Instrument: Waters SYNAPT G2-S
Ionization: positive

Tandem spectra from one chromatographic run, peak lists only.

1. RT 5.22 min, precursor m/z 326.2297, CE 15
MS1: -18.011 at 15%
top (70-100%): 209.8709
high (30-70%): 227.8787
mid (10-30%): 137.0585	189.9747	210.8686	225.9824	227.8860	244.9880	259.0734	267.1082

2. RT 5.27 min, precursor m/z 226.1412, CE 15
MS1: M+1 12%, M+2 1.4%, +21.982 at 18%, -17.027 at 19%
top (70-100%): 167.9144	209.0934
high (30-70%): 110.0613	129.0677	145.1011	154.0771	168.9203	180.0139	191.9267	207.8992

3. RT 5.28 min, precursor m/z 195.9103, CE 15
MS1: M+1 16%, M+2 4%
top (70-100%): 135.0213	136.9301	143.0862
high (30-70%): 113.9621	118.0419	138.9580	148.0912	169.0838

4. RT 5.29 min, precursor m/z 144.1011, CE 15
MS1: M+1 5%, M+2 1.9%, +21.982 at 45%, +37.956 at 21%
top (70-100%): 144.0996
mid (10-30%): 118.3448	129.0645
low (0-10%): 101.0375

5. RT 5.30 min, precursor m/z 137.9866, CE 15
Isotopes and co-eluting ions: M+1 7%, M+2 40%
top (70-100%): 115.9133	121.0419

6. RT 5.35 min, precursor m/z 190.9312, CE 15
top (70-100%): 135.1173	147.1150
high (30-70%): 111.9693	113.9628	135.0432	146.0592	150.1760	161.0926	161.8035

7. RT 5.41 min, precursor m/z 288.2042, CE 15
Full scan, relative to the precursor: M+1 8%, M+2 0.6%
top (70-100%): 144.1000
high (30-70%): 130.0811	228.1309	288.2019
mid (10-30%): 105.0670	145.1025	211.8604	215.0537	227.1258	229.8902

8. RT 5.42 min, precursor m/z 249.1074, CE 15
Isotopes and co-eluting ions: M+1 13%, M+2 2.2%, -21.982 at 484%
top (70-100%): 132.9026	149.9065
high (30-70%): 150.9161	167.9147	190.9311
mid (10-30%): 134.9019	151.9113	151.9194	159.0089	177.8826

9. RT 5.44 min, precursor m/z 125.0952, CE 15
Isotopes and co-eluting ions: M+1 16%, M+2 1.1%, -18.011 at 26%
top (70-100%): 100.9386

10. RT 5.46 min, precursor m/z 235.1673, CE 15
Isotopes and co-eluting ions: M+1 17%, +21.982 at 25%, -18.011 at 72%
top (70-100%): 102.1344	149.9058
high (30-70%): 132.9040	134.8925	135.1154	149.1312	167.7983	167.9156	177.0760
mid (10-30%): 140.0628

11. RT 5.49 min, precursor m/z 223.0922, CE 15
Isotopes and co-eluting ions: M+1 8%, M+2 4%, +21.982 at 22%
top (70-100%): 113.1161	115.9697	122.9512	132.9039	169.0647	209.8772
high (30-70%): 120.0811	121.0683	143.9409	148.1197

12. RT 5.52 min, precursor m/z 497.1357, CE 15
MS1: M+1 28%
top (70-100%): 321.1064
mid (10-30%): 322.1110
low (0-10%): 228.1485

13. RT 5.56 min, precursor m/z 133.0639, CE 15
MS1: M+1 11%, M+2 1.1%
top (70-100%): 133.1014

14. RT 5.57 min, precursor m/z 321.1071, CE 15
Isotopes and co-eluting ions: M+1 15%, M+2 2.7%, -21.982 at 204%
top (70-100%): 210.0173
high (30-70%): 156.0098	175.0101	203.1775	208.0094	210.0235	228.0332	233.0903	237.0345	241.0813

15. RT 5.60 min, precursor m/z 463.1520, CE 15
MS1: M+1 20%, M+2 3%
top (70-100%): 287.1224	463.1528
mid (10-30%): 288.1243
low (0-10%): 289.1306

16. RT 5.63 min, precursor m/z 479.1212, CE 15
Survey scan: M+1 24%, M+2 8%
top (70-100%): 303.0879	303.1194	315.0873
high (30-70%): 109.1002	299.0955	303.1122	303.1553	306.1788	327.1152	422.0853

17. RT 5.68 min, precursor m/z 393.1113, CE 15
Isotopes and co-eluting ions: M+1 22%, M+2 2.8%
top (70-100%): 217.0830
high (30-70%): 105.0676	379.0951
mid (10-30%): 107.0847	150.0829	187.9474	195.0686	292.1371	337.1660	370.7081

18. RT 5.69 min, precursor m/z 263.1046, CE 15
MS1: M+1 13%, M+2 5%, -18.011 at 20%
top (70-100%): 132.8995	177.9651	203.1013
high (30-70%): 117.0680	126.9684	161.0624	188.0800	210.9403	214.0401	229.0911

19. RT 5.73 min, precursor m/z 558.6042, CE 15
top (70-100%): 336.1444	383.1783
high (30-70%): 469.8825
mid (10-30%): 146.1251	284.0878	376.2014	467.7883	475.7801	486.3876	486.9836

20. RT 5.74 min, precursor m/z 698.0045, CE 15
top (70-100%): 120.0771	144.0677	314.2596	347.6802	508.7005	534.3438	624.6364	638.7499	645.7543	678.8860

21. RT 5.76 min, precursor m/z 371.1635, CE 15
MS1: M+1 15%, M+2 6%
top (70-100%): 195.1336	371.1631
high (30-70%): 217.0285
mid (10-30%): 162.9998	199.0176	217.0346
low (0-10%): 122.1064	146.0683	196.1394	218.0394

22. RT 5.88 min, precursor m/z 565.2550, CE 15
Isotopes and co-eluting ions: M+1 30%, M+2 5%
top (70-100%): 389.2244
high (30-70%): 389.2388
mid (10-30%): 390.2258	565.2495
low (0-10%): 203.0031	278.1759	294.1870	389.1900	392.1181	486.2421

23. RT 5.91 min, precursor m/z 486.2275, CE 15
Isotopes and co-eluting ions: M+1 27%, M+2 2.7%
top (70-100%): 121.1021	312.2152	486.2259
high (30-70%): 126.9479	148.0541	149.0957	309.1494	309.1624	321.1346	413.2646

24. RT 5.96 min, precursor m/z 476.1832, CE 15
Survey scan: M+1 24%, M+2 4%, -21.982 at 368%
top (70-100%): 135.0435
high (30-70%): 304.1493
mid (10-30%): 121.0634	281.2236	286.1435	301.1346	301.1715	303.1524	304.1559	476.1798

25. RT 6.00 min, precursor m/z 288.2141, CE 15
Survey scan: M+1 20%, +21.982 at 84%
top (70-100%): 288.2133
high (30-70%): 109.1007	115.0536	143.0837	144.0975	144.1026
mid (10-30%): 144.0488	178.0516	229.1378	229.1430

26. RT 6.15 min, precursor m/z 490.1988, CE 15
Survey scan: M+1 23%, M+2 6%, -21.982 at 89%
top (70-100%): 314.1694
mid (10-30%): 315.1698	315.1767	490.2039
low (0-10%): 131.0846	133.1005	325.4056	336.3130

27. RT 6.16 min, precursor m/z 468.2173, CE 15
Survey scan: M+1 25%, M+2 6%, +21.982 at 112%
top (70-100%): 292.1875
mid (10-30%): 168.1378	293.1891	295.1848	414.1330
low (0-10%): 163.0737	207.0973	274.1759	293.1699	429.1579

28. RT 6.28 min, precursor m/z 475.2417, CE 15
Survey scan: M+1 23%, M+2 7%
top (70-100%): 475.2409
high (30-70%): 253.1416
mid (10-30%): 122.0267	144.1002	154.1700
low (0-10%): 123.1158	151.1114	164.0365	301.1385	315.2330

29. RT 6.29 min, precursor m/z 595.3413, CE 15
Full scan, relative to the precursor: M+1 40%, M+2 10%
top (70-100%): 345.1771	595.3420
high (30-70%): 419.1295	470.2595
mid (10-30%): 295.1407	389.0766	389.0847	404.1020	471.2585	471.2666

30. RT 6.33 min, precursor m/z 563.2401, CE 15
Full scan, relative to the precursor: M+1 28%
top (70-100%): 387.2106
high (30-70%): 563.2397
mid (10-30%): 388.2136
low (0-10%): 199.0200	389.2165

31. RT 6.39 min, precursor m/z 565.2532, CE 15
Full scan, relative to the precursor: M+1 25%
top (70-100%): 389.1188
mid (10-30%): 331.0793	356.0869	390.1239
low (0-10%): 313.0688	355.0777	357.0954	374.0952	391.1238	391.2328

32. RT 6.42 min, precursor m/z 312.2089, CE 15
top (70-100%): 144.1009	285.7306
high (30-70%): 105.0695	109.1008	112.9929	123.1155	144.1282	239.1185	253.1413	271.1002

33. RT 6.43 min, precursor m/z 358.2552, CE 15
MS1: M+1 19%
top (70-100%): 329.0617	358.2552
mid (10-30%): 103.0557	119.0852	133.1000	144.0999	161.1301	183.0273	303.1204	329.0726

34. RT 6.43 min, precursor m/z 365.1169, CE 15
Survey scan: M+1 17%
top (70-100%): 288.1537
high (30-70%): 105.0685	181.1009	203.0670
mid (10-30%): 145.1032	188.0447	199.0175	211.9760	213.9713	262.0216

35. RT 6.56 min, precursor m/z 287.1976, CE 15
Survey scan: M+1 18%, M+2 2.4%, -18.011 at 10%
top (70-100%): 139.8740	180.0450	229.1572	287.1973
high (30-70%): 103.0930	167.0069	211.0737	242.7722	264.9488	269.1863

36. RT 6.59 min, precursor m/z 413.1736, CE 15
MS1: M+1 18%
top (70-100%): 181.0825	237.1424
high (30-70%): 107.0845	119.0849	135.0795	183.1149	227.1433	232.0912	239.1589	239.1666

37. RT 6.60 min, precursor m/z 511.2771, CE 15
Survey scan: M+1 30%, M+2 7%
top (70-100%): 317.2059
high (30-70%): 235.1308	271.2022	317.2133	337.1919
mid (10-30%): 253.1944	299.1996	335.2168	337.2285	339.2120

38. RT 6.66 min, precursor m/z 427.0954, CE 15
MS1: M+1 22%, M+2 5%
top (70-100%): 147.1166	173.1312	253.1390	311.1126
high (30-70%): 133.1012	165.0858	171.0259	181.1030	253.1167	253.1720

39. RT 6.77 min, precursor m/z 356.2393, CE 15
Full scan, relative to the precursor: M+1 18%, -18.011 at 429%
top (70-100%): 356.2390
high (30-70%): 135.1154	153.1259
mid (10-30%): 107.0852	111.0761	232.1140
low (0-10%): 109.0998	136.1179	144.1007	145.1000

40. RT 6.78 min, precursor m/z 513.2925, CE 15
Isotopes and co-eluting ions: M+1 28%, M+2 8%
top (70-100%): 513.2907
mid (10-30%): 130.0870	189.1635	191.1050	203.1765	337.1358	337.2310
low (0-10%): 321.1680	341.1890	409.1467

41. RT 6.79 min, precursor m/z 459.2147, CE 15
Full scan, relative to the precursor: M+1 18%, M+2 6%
top (70-100%): 283.1849
mid (10-30%): 284.1849	459.2209
low (0-10%): 162.1105	269.1986	284.1926	285.1428	285.1787	285.1864	287.1223

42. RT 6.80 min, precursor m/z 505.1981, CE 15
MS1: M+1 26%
top (70-100%): 329.1691
mid (10-30%): 330.1752	330.2061	331.1833	505.1968
low (0-10%): 329.1928	332.1779	333.2007	364.9081	447.3037

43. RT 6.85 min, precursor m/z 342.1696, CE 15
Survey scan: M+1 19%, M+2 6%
top (70-100%): 167.0884	197.1163	201.1663	209.1318	214.1617
high (30-70%): 129.0718	168.1279	183.0869	204.1414	302.2018

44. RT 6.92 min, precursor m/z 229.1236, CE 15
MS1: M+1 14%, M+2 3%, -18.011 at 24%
top (70-100%): 115.9792	129.0681	169.1016	185.9416	215.0669
high (30-70%): 100.9541	107.0851	144.0901	147.9697	215.1440

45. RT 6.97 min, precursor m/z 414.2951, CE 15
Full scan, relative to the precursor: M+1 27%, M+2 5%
top (70-100%): 239.1600
mid (10-30%): 159.2095
low (0-10%): 119.0839	145.1014	171.1178	225.1601	240.1626	339.2632	377.1525	414.2947

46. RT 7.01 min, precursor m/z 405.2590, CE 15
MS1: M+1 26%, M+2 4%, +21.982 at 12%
top (70-100%): 121.0636	263.0941
high (30-70%): 122.9715	128.0591	159.0435	209.1150	214.1351	219.0433	285.1817	345.2736

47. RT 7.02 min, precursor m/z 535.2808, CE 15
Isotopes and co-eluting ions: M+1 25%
top (70-100%): 359.2171	361.2321
high (30-70%): 161.1309	209.1147	274.0802	344.2501	359.2542	362.2690
mid (10-30%): 517.3434	535.2878

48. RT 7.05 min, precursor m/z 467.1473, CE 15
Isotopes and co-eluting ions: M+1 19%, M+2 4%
top (70-100%): 291.1177	467.1466
mid (10-30%): 159.8488	165.9435	292.1205
low (0-10%): 211.1022	293.2067	371.2495	425.1657	449.1457

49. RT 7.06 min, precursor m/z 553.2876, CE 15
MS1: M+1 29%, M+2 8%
top (70-100%): 553.2866
mid (10-30%): 130.0847
low (0-10%): 131.0847	144.0994	187.1463	331.1863	379.2778	511.2157	511.2282	512.2249

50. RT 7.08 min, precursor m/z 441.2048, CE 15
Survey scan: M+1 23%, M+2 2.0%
top (70-100%): 265.1767
high (30-70%): 209.1137	223.1298	341.1014	367.1330
mid (10-30%): 121.0250	142.9397	153.0532	177.1283	267.2236

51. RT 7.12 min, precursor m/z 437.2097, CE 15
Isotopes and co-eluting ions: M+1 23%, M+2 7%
top (70-100%): 437.2107
high (30-70%): 261.1447
mid (10-30%): 149.0966	199.0189	217.0255	242.1597	261.1392	261.1792	261.9014	311.8864

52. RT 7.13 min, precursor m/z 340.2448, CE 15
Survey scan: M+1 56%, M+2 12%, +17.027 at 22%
top (70-100%): 107.0853	137.9812	152.0593	167.0359	193.1016	279.0991
high (30-70%): 117.0708	132.0094	166.0532	184.1246

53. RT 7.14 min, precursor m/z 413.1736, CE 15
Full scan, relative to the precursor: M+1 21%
top (70-100%): 211.1481	230.1189	239.1751	339.2693
high (30-70%): 183.1185	199.1485	237.1624	239.1020	239.1077	321.2589

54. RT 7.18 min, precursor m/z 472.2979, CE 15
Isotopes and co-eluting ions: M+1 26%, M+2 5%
top (70-100%): 472.2976
high (30-70%): 454.2880
mid (10-30%): 455.2912
low (0-10%): 295.3090	456.2934

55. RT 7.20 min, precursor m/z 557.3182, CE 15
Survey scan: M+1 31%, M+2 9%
top (70-100%): 517.2097
high (30-70%): 130.0480	383.2173	557.3203
mid (10-30%): 142.9364	164.1129	344.2607	381.2589	437.2747	518.2158

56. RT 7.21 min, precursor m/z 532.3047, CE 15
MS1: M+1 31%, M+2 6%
top (70-100%): 359.2175	532.3045
high (30-70%): 356.2782	357.1981	359.2106	363.8735	532.3123
mid (10-30%): 104.0842	298.2080	341.2104

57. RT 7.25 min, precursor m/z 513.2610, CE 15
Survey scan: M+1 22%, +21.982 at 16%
top (70-100%): 337.2316
mid (10-30%): 338.2351	513.2588

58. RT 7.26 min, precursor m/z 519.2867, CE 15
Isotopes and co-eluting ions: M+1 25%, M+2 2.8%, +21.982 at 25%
top (70-100%): 447.2877
high (30-70%): 343.1851	372.9676	448.2910
mid (10-30%): 345.2347	347.2162	449.2946	519.2847
low (0-10%): 345.2399	416.3518

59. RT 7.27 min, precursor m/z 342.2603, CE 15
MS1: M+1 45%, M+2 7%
top (70-100%): 173.1313	185.0933	342.2607
high (30-70%): 147.1123	181.1589	203.1081	204.1022	237.0749	241.1913	297.1651

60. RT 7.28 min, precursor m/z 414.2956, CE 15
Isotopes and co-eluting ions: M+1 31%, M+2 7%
top (70-100%): 316.1623
high (30-70%): 320.2491
mid (10-30%): 105.0697	119.0827	135.1147	145.0996	147.1129	157.0992	194.1052	227.1788

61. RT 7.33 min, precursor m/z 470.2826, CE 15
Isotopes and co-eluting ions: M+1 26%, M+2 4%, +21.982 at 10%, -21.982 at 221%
top (70-100%): 470.2815
mid (10-30%): 294.2095	295.2226	395.2475
low (0-10%): 154.0459	277.1441	293.2056	296.2269	297.1880	454.2942

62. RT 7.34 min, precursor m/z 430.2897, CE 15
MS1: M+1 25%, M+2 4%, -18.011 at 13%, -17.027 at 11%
top (70-100%): 227.7546
mid (10-30%): 159.0858
low (0-10%): 124.9677	145.0976	172.0830	174.0009	183.1176	274.8181	412.2776	415.3018

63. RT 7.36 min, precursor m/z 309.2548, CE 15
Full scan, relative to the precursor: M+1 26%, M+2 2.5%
top (70-100%): 209.8719
high (30-70%): 135.1153	139.0453	143.0867	167.0867	174.1883	183.0527	194.8615	237.1635	250.9045

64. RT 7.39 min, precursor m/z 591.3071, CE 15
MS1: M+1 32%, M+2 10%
top (70-100%): 591.3079
high (30-70%): 415.2726	415.2806
low (0-10%): 131.0870	324.8549	333.2101	416.2742	416.2846	529.5737	547.9677

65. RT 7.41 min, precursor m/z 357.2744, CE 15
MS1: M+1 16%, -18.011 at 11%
top (70-100%): 131.0845	157.0899	169.0976	169.8978	184.1174	333.1510
high (30-70%): 107.0855	133.1040	145.1019	189.0894

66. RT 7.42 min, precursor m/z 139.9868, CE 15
top (70-100%): 103.1504	128.2019	131.5093

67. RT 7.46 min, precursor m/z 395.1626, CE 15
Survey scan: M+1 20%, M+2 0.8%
top (70-100%): 105.0705	135.0802	145.0987	147.1157	161.0984	203.1825	209.1160	307.2398	309.2533	349.1631

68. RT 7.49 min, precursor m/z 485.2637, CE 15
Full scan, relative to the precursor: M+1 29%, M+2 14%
top (70-100%): 162.1098	259.1324	309.2321	313.2124
high (30-70%): 151.0724	159.9179	311.2513	389.2612	417.1825	443.0968

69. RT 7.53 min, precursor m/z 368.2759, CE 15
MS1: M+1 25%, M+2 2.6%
top (70-100%): 368.2748
high (30-70%): 133.0985	189.1633	310.2101
mid (10-30%): 139.1081	238.1596	239.0314	270.9873	310.1786	362.3082

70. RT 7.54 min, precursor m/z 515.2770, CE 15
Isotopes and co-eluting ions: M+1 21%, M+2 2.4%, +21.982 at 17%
top (70-100%): 339.2471
high (30-70%): 341.2019
mid (10-30%): 123.0800	201.1251	294.7858	301.0681	339.2768	340.2482	343.2220	353.1984

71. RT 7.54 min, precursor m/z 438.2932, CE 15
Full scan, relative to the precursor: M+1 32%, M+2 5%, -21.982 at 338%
top (70-100%): 438.2972
high (30-70%): 397.8065
mid (10-30%): 129.0695	162.1255	187.0449	196.1415	212.2358	265.2154	325.2552	379.1473

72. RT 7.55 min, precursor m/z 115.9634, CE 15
top (70-100%): 114.9636	115.0504

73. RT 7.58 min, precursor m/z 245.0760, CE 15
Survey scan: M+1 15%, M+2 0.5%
top (70-100%): 142.0762	171.1149	174.0638	192.0867	203.1449
high (30-70%): 115.0536	158.0715	191.0668	209.8720	234.2258

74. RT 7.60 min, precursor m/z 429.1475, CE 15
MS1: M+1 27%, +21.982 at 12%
top (70-100%): 159.9954	235.0952	282.0130	290.0240	298.2271	385.2740	389.8048
high (30-70%): 179.0178	278.1950	360.1847

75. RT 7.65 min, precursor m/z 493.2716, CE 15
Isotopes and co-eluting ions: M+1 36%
top (70-100%): 493.2731
low (0-10%): 115.9556	142.0745	213.0724	313.7898	321.2384	340.8506	391.1691	451.1274	475.2583

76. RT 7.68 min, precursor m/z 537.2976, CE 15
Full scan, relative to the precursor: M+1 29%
top (70-100%): 537.2904	537.3018
mid (10-30%): 264.1857	361.2236	361.2328	363.2462	435.1830	479.2045	479.2916	519.2915

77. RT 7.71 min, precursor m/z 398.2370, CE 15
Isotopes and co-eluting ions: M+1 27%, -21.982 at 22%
top (70-100%): 398.2369
low (0-10%): 105.0685	263.7856	331.2304	376.9291

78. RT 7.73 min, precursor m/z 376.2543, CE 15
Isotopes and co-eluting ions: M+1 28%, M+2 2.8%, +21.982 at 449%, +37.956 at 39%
top (70-100%): 376.2556
high (30-70%): 292.2028	293.1815
mid (10-30%): 218.1276	302.1853
low (0-10%): 191.1191	203.9929	212.0147	260.1501	322.1902

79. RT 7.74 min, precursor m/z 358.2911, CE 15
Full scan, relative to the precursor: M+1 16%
top (70-100%): 135.1128	234.0543	259.7801
high (30-70%): 143.0834	163.1107	212.0428	215.1180	230.1900	287.1598	307.1624

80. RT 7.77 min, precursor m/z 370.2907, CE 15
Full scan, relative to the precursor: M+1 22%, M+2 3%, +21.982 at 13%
top (70-100%): 105.0686	111.0436	121.1008	228.1830	239.9384	273.1722	277.3068	311.2127	335.0518	362.2677

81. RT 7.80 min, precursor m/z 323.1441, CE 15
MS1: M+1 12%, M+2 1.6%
top (70-100%): 117.0738
high (30-70%): 157.1010	158.0211	195.0667	215.8887	234.0840	251.1298	251.2735	252.0484	323.1412

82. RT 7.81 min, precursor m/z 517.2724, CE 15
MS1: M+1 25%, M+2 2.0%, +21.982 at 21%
top (70-100%): 341.2430
high (30-70%): 156.9716	189.1620	240.8751	278.7947	343.2220	345.2067	394.0666	407.2821	457.2133

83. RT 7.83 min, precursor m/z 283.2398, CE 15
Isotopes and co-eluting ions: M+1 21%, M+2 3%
top (70-100%): 108.0829	117.0714	134.0960	134.1007	159.1130	170.0944
high (30-70%): 158.0798	174.8638	176.0596	205.0712

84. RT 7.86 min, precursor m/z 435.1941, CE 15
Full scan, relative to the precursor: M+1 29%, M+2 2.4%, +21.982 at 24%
top (70-100%): 168.8058	175.1213	260.8614	275.1268	277.3391	346.3278	371.7114	397.4084	406.9107
high (30-70%): 260.8191

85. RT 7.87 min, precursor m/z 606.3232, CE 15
top (70-100%): 263.1981	330.8256	403.1994	405.1780	414.1407	530.0515	540.2947	606.3145
high (30-70%): 335.9878	413.9704

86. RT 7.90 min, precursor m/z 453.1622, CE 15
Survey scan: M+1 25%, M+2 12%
top (70-100%): 120.9164	281.1469
high (30-70%): 453.1633
mid (10-30%): 236.0694	262.1031	310.1226	315.9887	319.0251	384.2118	413.2612

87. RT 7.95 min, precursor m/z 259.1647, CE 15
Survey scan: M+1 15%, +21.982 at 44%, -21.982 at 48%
top (70-100%): 157.0510	162.1242	170.0709	176.8537	244.0693
high (30-70%): 174.0442	176.9946	185.0909	231.1367	242.7960

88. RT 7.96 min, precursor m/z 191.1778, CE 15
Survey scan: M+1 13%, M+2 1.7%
top (70-100%): 135.0771
high (30-70%): 106.0719	107.0500	145.0834
mid (10-30%): 116.0637	136.1087

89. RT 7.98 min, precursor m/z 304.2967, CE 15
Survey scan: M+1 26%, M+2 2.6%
top (70-100%): 212.2359	304.2980
high (30-70%): 149.0956
mid (10-30%): 213.2384
low (0-10%): 119.0846	124.1196	161.0504	229.7626	296.7224	300.0270

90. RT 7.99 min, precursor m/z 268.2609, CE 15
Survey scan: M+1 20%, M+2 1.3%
top (70-100%): 130.0632	268.2624
high (30-70%): 137.1276	142.0745	175.1136	195.1705	228.1422	239.9507
mid (10-30%): 156.8904	192.0629

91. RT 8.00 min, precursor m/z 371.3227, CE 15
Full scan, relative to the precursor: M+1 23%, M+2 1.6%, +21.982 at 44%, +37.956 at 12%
top (70-100%): 143.0836	268.2639	333.0037
high (30-70%): 227.1714	268.2565	288.9209	343.2981
mid (10-30%): 178.9639	273.0493	273.1558

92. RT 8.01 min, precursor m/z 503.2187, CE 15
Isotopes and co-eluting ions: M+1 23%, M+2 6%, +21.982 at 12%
top (70-100%): 327.1907
mid (10-30%): 327.1787	328.1937
low (0-10%): 171.0750	205.0881	211.1378	285.8759	321.6982	437.2359	486.2598

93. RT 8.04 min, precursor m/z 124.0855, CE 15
top (70-100%): 102.0107	121.8623
high (30-70%): 113.8891	119.8387

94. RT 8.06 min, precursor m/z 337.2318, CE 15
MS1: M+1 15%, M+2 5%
top (70-100%): 337.2354
mid (10-30%): 164.8669	209.1779	237.1456	269.2545	311.1112
low (0-10%): 127.0354	154.9723	169.0993	320.3088

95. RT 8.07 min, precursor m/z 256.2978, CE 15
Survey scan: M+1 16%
top (70-100%): 171.0733	199.1458
high (30-70%): 119.0872	121.0925	135.9727	143.0767	147.1150	159.0784	186.1349	201.1090

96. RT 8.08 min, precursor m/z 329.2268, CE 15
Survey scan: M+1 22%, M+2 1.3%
top (70-100%): 132.9038	134.9026	219.8830	221.1083
high (30-70%): 159.1174	209.8742	213.1619	227.8869	255.1334	315.1693

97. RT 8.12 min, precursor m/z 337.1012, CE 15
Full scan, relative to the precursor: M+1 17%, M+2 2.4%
top (70-100%): 277.3413	337.0989
high (30-70%): 334.9218
mid (10-30%): 102.9186	164.1607	258.2465	263.2073	268.2364	278.7229	279.9137

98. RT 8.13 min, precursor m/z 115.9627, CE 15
top (70-100%): 105.4945

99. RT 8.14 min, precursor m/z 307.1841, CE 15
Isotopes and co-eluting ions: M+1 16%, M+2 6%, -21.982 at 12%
top (70-100%): 160.9732	269.1293
high (30-70%): 164.9203	166.0788	167.0858	170.9937	184.8847	202.0932	205.8813	209.8672

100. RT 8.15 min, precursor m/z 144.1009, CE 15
top (70-100%): 103.0524	103.9573	127.9794	141.0526

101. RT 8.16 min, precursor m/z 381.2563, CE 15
top (70-100%): 381.2524
high (30-70%): 141.0194	155.1041	169.0115	260.1368	281.1107	341.1189	361.8127	366.3204
mid (10-30%): 146.0951

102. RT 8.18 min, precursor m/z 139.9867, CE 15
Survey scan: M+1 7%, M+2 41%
top (70-100%): 106.0019
high (30-70%): 100.0338	100.0841	101.8993	103.0420	106.0652	108.1396	126.9590	129.9415	132.8208

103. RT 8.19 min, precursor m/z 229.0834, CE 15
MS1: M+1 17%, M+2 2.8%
top (70-100%): 104.0466
high (30-70%): 115.0504	124.0856	129.0426	151.0377
mid (10-30%): 134.0592	187.0495	190.1248

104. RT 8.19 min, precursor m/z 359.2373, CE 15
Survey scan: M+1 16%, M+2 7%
top (70-100%): 359.2358
low (0-10%): 115.0536	124.9985	133.9844	190.1628	191.0892	206.0867	254.8682	297.2878

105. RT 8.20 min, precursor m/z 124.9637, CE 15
top (70-100%): 124.0850

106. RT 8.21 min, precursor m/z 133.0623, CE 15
top (70-100%): 118.9589
high (30-70%): 123.5059	125.9696

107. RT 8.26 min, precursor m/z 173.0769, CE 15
top (70-100%): 115.0560	117.0582	131.0716
high (30-70%): 115.0419	146.0869

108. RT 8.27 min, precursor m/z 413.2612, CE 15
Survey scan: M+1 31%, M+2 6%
top (70-100%): 413.2569
high (30-70%): 171.1528	189.0175	356.1074	373.1791	375.0434
mid (10-30%): 105.0703	282.2341	296.2979	306.0797

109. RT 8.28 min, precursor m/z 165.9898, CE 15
top (70-100%): 148.1124
high (30-70%): 109.0397	109.0771	164.0639

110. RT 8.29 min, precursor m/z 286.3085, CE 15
top (70-100%): 120.0880	136.0848	175.1254	210.0685	226.1396
high (30-70%): 137.9787	150.0360	176.8551

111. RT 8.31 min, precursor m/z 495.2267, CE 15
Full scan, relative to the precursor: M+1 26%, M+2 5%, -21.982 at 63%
top (70-100%): 495.2296
high (30-70%): 468.3244
mid (10-30%): 149.8634	184.0706	239.8085	267.1483	320.3353	363.6773	431.1500	432.2360

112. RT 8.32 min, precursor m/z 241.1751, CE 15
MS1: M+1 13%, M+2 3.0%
top (70-100%): 173.1065	211.9639	216.1473
high (30-70%): 117.0691	141.0694	169.1003	181.0746	183.0883	212.1039	224.0762

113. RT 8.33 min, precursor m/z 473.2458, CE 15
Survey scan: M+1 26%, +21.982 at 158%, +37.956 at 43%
top (70-100%): 180.1019	328.6731	381.0870	419.4450	455.1725
high (30-70%): 184.8875	245.2302	253.1395	388.9157	473.2406

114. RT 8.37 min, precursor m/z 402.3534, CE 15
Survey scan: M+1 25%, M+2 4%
top (70-100%): 283.2607
mid (10-30%): 284.2628
low (0-10%): 251.0622	402.3519

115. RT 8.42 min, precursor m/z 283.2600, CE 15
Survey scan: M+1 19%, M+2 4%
top (70-100%): 134.0977	144.0812
high (30-70%): 128.1418	142.9617	143.0855	158.8667	169.0986	175.8626	183.9943	227.8815

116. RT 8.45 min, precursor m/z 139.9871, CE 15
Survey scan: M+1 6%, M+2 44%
top (70-100%): 120.8797
high (30-70%): 101.9503	103.0976	118.1380	123.0560	131.8962
mid (10-30%): 104.0138	104.9830	112.8654	135.9620

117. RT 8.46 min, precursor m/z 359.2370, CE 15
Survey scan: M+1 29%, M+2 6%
top (70-100%): 359.2395
mid (10-30%): 181.0667	194.0520	256.7203	269.9596	302.9551	315.1643	319.9600	324.8470	340.1857

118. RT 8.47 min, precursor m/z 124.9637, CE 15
top (70-100%): 107.0607
